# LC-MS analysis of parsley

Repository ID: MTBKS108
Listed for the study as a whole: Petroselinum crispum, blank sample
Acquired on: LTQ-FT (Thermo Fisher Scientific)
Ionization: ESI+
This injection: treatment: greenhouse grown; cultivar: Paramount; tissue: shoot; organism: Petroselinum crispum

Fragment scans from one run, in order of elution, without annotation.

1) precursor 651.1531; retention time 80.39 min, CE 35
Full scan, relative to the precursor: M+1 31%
large (50-100%):
271.0884, 519.1057
small (0-15%):
403.1754, 433.1951, 475.2086, 519.7217, 565.1746, 632.3996

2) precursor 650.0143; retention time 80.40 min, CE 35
large (50-100%):
271.1644, 631.5671
medium (15-50%):
272.1403, 335.2489, 349.1945, 393.2082, 443.4551, 503.2797, 515.8183, 533.0521, 575.3267, 576.8076, 589.6282
small (0-15%):
278.0468, 341.1801, 363.0316, 486.4274, 530.8108

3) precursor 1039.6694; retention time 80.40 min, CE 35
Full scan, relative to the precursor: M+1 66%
large (50-100%):
520.2925
medium (15-50%):
502.4610
small (0-15%):
308.2193, 437.0620, 534.2720, 620.8381, 697.3723, 703.1270, 754.9158, 846.4498, 980.1040

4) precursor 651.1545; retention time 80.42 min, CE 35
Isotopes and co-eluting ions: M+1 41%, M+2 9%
large (50-100%):
271.0587, 519.1476
small (0-15%):
313.1275, 403.0910, 433.1718, 475.0698, 500.9809, 565.0406, 633.1133

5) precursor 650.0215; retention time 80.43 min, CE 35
large (50-100%):
271.1350, 631.4213
medium (15-50%):
272.1387, 289.2874, 474.9658, 575.3936, 591.3576, 613.2886, 626.7870, 632.3745
small (0-15%):
347.3520, 391.4367, 446.3190, 456.8159, 487.4200, 489.4390, 517.0494, 589.7285

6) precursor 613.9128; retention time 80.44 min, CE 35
large (50-100%):
481.5718, 595.2275, 596.4280
medium (15-50%):
255.2700, 305.2575, 309.3812, 325.3436, 395.0182, 397.0858, 423.0478, 497.4263, 499.4505, 521.1918, 525.1317, 554.4052, 555.6384, 557.2948, 559.3101

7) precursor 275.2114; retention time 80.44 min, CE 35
large (50-100%):
257.0998
medium (15-50%):
217.1933, 247.2455
small (0-15%):
135.1572, 136.9226, 149.1638, 159.1120, 165.0688, 182.0583, 200.9701, 215.1511, 226.9586, 229.2195, 231.0950, 233.2157, 239.1580, 258.0958, 267.0860

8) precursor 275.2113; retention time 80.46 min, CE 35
large (50-100%):
256.8927
medium (15-50%):
148.9367, 191.1273, 205.1623, 217.2109, 219.0194, 233.0762, 247.2216, 257.8101
small (0-15%):
106.9731, 138.9512, 169.1438, 173.1838, 177.0933, 228.9736, 239.1097, 243.1825, 265.9842

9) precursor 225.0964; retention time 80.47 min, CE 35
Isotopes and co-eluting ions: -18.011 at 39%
large (50-100%):
207.0582
medium (15-50%):
165.1106, 169.0169, 179.0889, 182.9845, 183.9925, 188.9560, 197.0076, 209.1136
small (0-15%):
104.9906, 119.0656, 132.8218, 146.9951, 167.2034, 192.1521, 208.1468, 210.0382, 217.8026

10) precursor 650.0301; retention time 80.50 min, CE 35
large (50-100%):
271.1863, 631.3458
medium (15-50%):
272.1541, 445.2086, 487.4527, 501.3229, 509.3648, 632.2748
small (0-15%):
187.1998, 315.2181, 549.2195, 561.4786, 571.7556, 573.7003, 579.2758, 613.3792, 619.4926, 634.2591

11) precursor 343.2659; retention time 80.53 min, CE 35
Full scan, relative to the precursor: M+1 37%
large (50-100%):
325.1764
small (0-15%):
205.1756, 307.2526

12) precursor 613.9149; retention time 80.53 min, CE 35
large (50-100%):
233.0059, 283.1638, 441.5391, 555.2148, 578.0416, 595.2193
medium (15-50%):
214.8895, 237.2794, 313.3846, 365.2825, 407.0264, 412.9769, 423.1509, 451.0168, 497.2741, 522.6289, 538.9688, 596.3821

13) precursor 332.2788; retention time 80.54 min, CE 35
large (50-100%):
190.9810, 314.2085, 315.1118
medium (15-50%):
253.9791, 296.7078, 297.3143, 304.3413
small (0-15%):
151.0377, 152.0138, 159.1293, 179.2128, 183.0014, 240.2007, 244.0474, 272.0038, 276.2402, 280.3060, 288.9438

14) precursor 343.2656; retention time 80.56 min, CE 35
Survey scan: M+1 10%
large (50-100%):
325.1684
small (0-15%):
205.1262, 307.1784, 314.3911

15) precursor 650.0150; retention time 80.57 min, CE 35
large (50-100%):
271.1043, 631.1537, 631.9443
medium (15-50%):
427.9179, 502.9904, 563.8550, 585.5285, 613.4238
small (0-15%):
207.1860, 210.8666, 272.1249, 337.0341, 395.3513, 396.4492, 547.0615, 557.4880, 591.2597, 595.4718

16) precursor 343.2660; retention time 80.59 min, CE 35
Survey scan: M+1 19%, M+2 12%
large (50-100%):
325.2403
small (0-15%):
205.1395, 247.2262, 307.3222, 314.3381

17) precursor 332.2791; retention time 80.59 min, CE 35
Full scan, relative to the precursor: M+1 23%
large (50-100%):
190.9649, 297.2230, 315.2312
medium (15-50%):
134.8517, 169.0564, 229.1677, 240.2657, 252.8087, 256.2007, 268.9565, 286.1906, 296.3189
small (0-15%):
221.9120, 233.7660, 272.0657, 274.0232, 288.1686, 289.1064

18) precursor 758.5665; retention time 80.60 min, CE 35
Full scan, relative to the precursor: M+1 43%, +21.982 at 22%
large (50-100%):
607.1535, 722.8668, 741.2628
medium (15-50%):
325.1852, 421.4578, 433.8720, 463.1747, 467.1249, 478.3315, 481.1987, 493.8222, 549.2166, 582.0317, 684.0909, 701.6406, 717.0971, 731.4614, 740.2484

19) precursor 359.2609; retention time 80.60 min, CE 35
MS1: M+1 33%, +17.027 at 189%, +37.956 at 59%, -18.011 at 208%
large (50-100%):
341.3917
small (0-15%):
105.9767, 179.1987, 191.1125, 197.1617, 247.2131, 251.2177, 259.2369, 265.0132, 281.0794, 288.3280, 296.6998, 312.3061, 313.3569, 315.3909, 323.2543, 332.3003, 335.8705

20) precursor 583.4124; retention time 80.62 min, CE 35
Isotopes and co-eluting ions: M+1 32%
large (50-100%):
491.3501
medium (15-50%):
565.5039
small (0-15%):
221.0826, 235.1698, 247.1020, 261.3104, 275.2281, 353.3569, 375.3169, 377.3314, 385.3762, 399.2875, 409.2904, 425.4933, 438.2332, 477.4317, 523.4351, 527.5098

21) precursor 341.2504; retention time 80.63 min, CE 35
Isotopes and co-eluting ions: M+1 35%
large (50-100%):
323.2136
small (0-15%):
109.0550, 121.0763, 123.1253, 135.0806, 149.1108, 157.0307, 161.0882, 173.0176, 191.1165, 203.1788, 217.2397, 231.1323, 243.1824, 245.2503, 247.2722, 299.0685, 305.3367

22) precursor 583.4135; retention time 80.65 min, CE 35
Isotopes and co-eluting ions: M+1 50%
large (50-100%):
491.3556
medium (15-50%):
565.3533
small (0-15%):
221.1512, 235.2173, 287.3093, 291.1207, 321.1793, 364.2679, 375.3243, 377.2656, 385.4421, 399.4102, 425.2715, 438.4413, 477.3015, 509.3875, 527.2939, 547.3966

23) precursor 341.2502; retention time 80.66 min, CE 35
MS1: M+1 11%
large (50-100%):
323.2355
small (0-15%):
120.9930, 123.1335, 135.0841, 147.0245, 149.0755, 161.1335, 173.1109, 187.0035, 189.0015, 203.1258, 217.1802, 231.2014, 242.9922, 245.2682, 247.2335, 299.0892, 305.3547

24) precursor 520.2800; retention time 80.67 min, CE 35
large (50-100%):
183.9606, 502.3669
small (0-15%):
320.9770, 394.9165

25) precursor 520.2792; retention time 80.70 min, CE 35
large (50-100%):
183.9735, 502.4164
small (0-15%):
321.0589, 394.9095, 412.8002

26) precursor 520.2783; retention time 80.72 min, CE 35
large (50-100%):
184.0102, 502.3855
small (0-15%):
321.1163, 395.0340

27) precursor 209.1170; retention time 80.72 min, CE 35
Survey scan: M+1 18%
large (50-100%):
193.9954
medium (15-50%):
168.0340
small (0-15%):
120.9528, 148.9955, 177.0433, 178.0925, 181.0277, 191.0924

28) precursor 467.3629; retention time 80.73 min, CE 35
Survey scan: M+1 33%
large (50-100%):
234.2143, 407.4019, 449.3421, 450.2083
medium (15-50%):
181.2041, 223.1141, 406.7877, 421.2525, 423.1179, 460.1895
small (0-15%):
167.0826, 195.0175, 216.1802, 337.1582, 377.2856, 408.9214, 421.9373, 453.3259

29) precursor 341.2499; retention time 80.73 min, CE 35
large (50-100%):
323.3282
small (0-15%):
109.0255, 121.0608, 135.0492, 147.0607, 148.9674, 158.9565, 173.0179, 175.1267, 183.1014, 188.9772, 217.0938, 243.1499, 245.1290, 283.1203, 299.1619, 305.2444, 313.3665

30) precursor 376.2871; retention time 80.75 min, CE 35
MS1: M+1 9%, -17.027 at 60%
large (50-100%):
151.1076, 357.9023, 359.1031
medium (15-50%):
268.8881, 298.3329, 331.0273, 341.1314
small (0-15%):
123.1229, 157.1127, 234.0550, 244.1108, 245.1079, 287.7836, 318.2469, 319.3854, 335.3580, 349.0670, 361.8235

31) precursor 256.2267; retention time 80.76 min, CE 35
large (50-100%):
203.1899, 221.0791, 238.1895, 239.1103
small (0-15%):
97.0897, 110.9594, 121.1581, 123.0033, 125.1464, 136.9216, 142.9976, 147.0594, 155.0665, 157.0720, 164.9938, 169.1393, 179.1210, 228.0211

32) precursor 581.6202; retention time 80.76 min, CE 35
large (50-100%):
521.2706, 563.7617
medium (15-50%):
265.1628, 287.0324, 314.1056, 315.3174, 387.0521, 393.4192, 423.4357, 451.2323, 481.2058, 489.5228, 493.3413, 523.4743, 537.1927, 548.8759, 562.9795, 564.6135

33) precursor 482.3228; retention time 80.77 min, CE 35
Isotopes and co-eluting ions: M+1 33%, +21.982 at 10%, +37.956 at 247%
large (50-100%):
464.3128
medium (15-50%):
184.0004
small (0-15%):
420.8240

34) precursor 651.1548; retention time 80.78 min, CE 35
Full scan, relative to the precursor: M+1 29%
large (50-100%):
271.0266, 519.0319
small (0-15%):
312.9533, 379.3141, 403.0436, 433.1230, 475.1528, 501.3830, 565.2516, 632.4031, 633.4401

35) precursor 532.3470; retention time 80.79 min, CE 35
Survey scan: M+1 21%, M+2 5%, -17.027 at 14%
large (50-100%):
497.5284, 514.3135
medium (15-50%):
261.1017, 296.3253, 353.0284, 363.1214, 385.3979, 444.9076, 455.1594, 486.4998, 496.8279
small (0-15%):
240.1864, 310.1827, 405.2474, 416.4652, 420.0745, 438.8949, 440.8750

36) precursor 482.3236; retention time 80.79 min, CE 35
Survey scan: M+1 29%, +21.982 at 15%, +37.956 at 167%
large (50-100%):
464.3405
medium (15-50%):
184.1000
small (0-15%):
422.2113

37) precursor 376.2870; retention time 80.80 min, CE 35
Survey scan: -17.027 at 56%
large (50-100%):
150.9275, 358.2917
medium (15-50%):
171.1912, 219.2112, 222.7874, 240.0849, 244.1764, 261.2314, 268.2978, 285.1595, 327.3735, 330.9372, 341.2149, 347.2887, 359.0860
small (0-15%):
149.0631, 215.1194, 345.1538

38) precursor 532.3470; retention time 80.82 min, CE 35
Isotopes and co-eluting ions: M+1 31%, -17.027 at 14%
large (50-100%):
353.1240, 497.0958, 514.4089
medium (15-50%):
296.3073, 473.4398, 515.2801
small (0-15%):
235.0598, 265.2952, 285.0793, 285.9586, 295.0614, 307.1780, 322.7425, 327.1818, 383.1890, 444.0599, 477.1649, 488.4387

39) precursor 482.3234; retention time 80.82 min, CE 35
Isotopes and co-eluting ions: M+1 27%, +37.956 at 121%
large (50-100%):
464.3764
medium (15-50%):
184.0272

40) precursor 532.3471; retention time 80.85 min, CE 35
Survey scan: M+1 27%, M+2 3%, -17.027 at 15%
large (50-100%):
353.2155, 497.3388
medium (15-50%):
458.2504, 513.9183
small (0-15%):
163.0163, 193.1709, 211.1165, 243.2079, 261.2895, 326.2396, 335.1620, 338.1990, 444.7036, 449.4654, 487.3980, 489.4280, 511.5060, 516.5573

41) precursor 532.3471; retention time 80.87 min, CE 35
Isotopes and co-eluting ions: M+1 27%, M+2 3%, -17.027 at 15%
large (50-100%):
498.3234, 515.2634
medium (15-50%):
166.9920, 244.9008, 283.3358, 287.1826, 310.3370, 369.0396, 434.2749, 459.3610, 473.5486, 475.3931, 487.2363, 497.1801, 501.4279, 516.2606
small (0-15%):
285.1973, 447.3961

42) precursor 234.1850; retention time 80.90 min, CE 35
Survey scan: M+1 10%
large (50-100%):
122.0767
medium (15-50%):
104.9747
small (0-15%):
95.0573

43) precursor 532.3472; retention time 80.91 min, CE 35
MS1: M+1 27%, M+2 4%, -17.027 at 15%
large (50-100%):
282.3458, 498.3388, 515.3447
medium (15-50%):
296.3433, 301.2319, 310.3060, 433.5194, 459.2948, 480.1172, 497.4475, 505.6054, 516.3300
small (0-15%):
193.1573, 311.2455, 336.3467, 341.3808, 413.0467, 517.2234

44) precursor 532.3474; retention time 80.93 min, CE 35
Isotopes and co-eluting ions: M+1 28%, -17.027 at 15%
large (50-100%):
282.3488, 515.5843
medium (15-50%):
271.1642, 296.2290, 335.3418, 475.4984, 498.2587, 514.5707
small (0-15%):
283.3256, 298.2258, 301.0613, 327.3615, 399.3136, 435.9541, 445.6660, 460.9050, 480.4643, 523.9658

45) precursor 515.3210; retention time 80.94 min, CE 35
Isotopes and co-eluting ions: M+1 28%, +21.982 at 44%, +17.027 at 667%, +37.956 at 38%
large (50-100%):
497.3644
medium (15-50%):
323.3422, 353.2292, 383.2642
small (0-15%):
167.1343, 171.2232, 270.9207, 293.2638, 317.0444, 335.2858, 351.2977, 366.8583, 371.3569, 381.4480, 443.4852, 447.9240, 479.1010, 501.0355

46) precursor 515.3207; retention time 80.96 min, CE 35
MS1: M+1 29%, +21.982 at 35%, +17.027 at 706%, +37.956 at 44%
large (50-100%):
497.3159
medium (15-50%):
309.2038, 325.2195, 353.1827, 383.7505, 427.3763, 441.2188, 498.1520
small (0-15%):
251.2981, 277.1670, 350.2672, 384.9582, 405.3093, 419.3954, 423.4589, 443.2370, 448.0353, 460.9663

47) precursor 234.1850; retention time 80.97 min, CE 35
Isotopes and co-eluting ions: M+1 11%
large (50-100%):
122.0176
medium (15-50%):
104.9774

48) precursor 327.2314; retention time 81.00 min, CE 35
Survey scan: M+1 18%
large (50-100%):
309.1152
medium (15-50%):
137.0357, 177.0677, 189.0845, 191.1784, 203.1517, 215.0610, 217.1063, 229.1729, 231.1415, 243.0997, 257.1655, 271.1379
small (0-15%):
163.1068, 175.0572, 245.1110, 249.1133, 285.1953

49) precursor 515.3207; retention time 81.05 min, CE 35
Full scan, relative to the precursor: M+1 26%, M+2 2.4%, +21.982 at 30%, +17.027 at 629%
large (50-100%):
498.3518
medium (15-50%):
203.0057, 205.1592, 208.1698, 208.9846, 217.1989, 352.3976, 362.3845, 384.2987, 404.4774, 421.2941, 434.8051, 445.0244, 457.9863, 460.4143, 467.2797, 470.1149, 499.5012

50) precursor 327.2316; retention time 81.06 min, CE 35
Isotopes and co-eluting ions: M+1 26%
large (50-100%):
189.0968, 203.1588, 243.0435, 271.0510, 309.1445
medium (15-50%):
137.0814, 175.1363, 177.0316, 191.1906, 215.0948, 217.1624, 229.0669, 231.1540, 245.2130, 257.2091, 285.2944
small (0-15%):
162.9829, 200.9910

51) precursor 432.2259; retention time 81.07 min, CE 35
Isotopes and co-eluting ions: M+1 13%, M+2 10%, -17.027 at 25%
large (50-100%):
312.3687, 413.3695, 414.5048, 415.3976
medium (15-50%):
196.9298, 252.2385, 311.1851, 313.3241, 320.3654, 341.0127, 382.9062, 385.4751, 386.1519, 397.2845, 400.7735
small (0-15%):
253.0534, 355.3942, 402.7263

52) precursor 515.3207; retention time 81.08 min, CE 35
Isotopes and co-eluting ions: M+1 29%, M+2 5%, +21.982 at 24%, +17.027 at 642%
large (50-100%):
481.1243, 498.3540
medium (15-50%):
213.8426, 244.2597, 247.1796, 271.1319, 322.3546, 341.4145, 350.9667, 386.2440, 414.3083, 442.1740, 455.3121, 462.5238, 473.4827, 497.5546, 499.2949, 501.4322

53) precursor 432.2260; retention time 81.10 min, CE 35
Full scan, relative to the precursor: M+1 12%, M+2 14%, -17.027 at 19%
large (50-100%):
312.2355, 414.3071, 415.2851
medium (15-50%):
151.9701, 284.9705, 364.9014, 386.4470, 413.3804, 423.3297
small (0-15%):
130.9290, 147.9177, 271.1152, 291.1696, 328.3234, 353.1925, 358.1777, 372.4325, 395.2570

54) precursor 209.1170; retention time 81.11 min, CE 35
large (50-100%):
194.0348
medium (15-50%):
167.9673
small (0-15%):
120.9767, 148.9967, 177.0678, 178.0828, 181.0800, 191.0292

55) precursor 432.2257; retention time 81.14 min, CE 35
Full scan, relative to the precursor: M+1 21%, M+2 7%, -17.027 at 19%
large (50-100%):
414.2769, 415.1980
medium (15-50%):
312.3064, 396.9326
small (0-15%):
190.0164, 210.2306, 227.1237, 253.0807, 261.2574, 311.3474, 320.9527, 325.0589, 348.2184, 365.9184, 384.8546, 391.2578, 404.4496, 409.1878

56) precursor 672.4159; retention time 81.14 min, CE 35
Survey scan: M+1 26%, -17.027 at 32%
large (50-100%):
331.0435, 654.5439
medium (15-50%):
313.2875, 419.2216, 540.4493, 570.4808, 588.7186, 590.8703, 636.1512, 637.5432
small (0-15%):
235.9923, 238.8351, 463.5616, 514.3810, 541.1593, 574.1773, 612.3952, 655.3040

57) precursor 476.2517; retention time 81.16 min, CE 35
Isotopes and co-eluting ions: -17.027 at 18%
large (50-100%):
271.0935, 272.0203, 458.6931
medium (15-50%):
277.2519, 296.9078, 350.8452, 368.9360, 459.3376
small (0-15%):
151.1821, 169.0502, 181.0505, 207.1528, 314.1943, 322.2268, 379.4503, 404.7654, 417.3885, 441.2038

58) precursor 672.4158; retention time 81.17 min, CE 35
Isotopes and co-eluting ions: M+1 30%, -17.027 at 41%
large (50-100%):
313.3030, 331.1390
medium (15-50%):
293.0907, 409.1694, 414.6672, 443.6776, 468.2183, 491.7810, 506.4649, 585.3148, 587.1080, 637.0018, 653.9577, 654.8413
small (0-15%):
492.6871, 568.1834, 574.4372, 655.6391

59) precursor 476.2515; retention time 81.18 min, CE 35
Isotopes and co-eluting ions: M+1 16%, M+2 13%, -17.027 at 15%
large (50-100%):
271.1256, 271.9890
medium (15-50%):
350.9619, 368.8869, 458.0365, 459.0699
small (0-15%):
166.8643, 248.2273, 277.0006, 286.0387, 297.1536, 298.8489, 313.3146, 393.9953, 427.2238, 439.4963, 440.9677, 467.5577

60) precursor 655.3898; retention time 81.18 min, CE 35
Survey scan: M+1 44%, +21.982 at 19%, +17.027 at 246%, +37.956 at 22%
large (50-100%):
339.4061, 509.2756, 637.6542
medium (15-50%):
341.3956, 361.0821, 381.1681, 406.4209, 423.4500, 434.7034, 483.3668, 523.3518, 556.6719, 564.2286, 581.6588, 588.6268, 597.4819, 599.2153, 636.7302
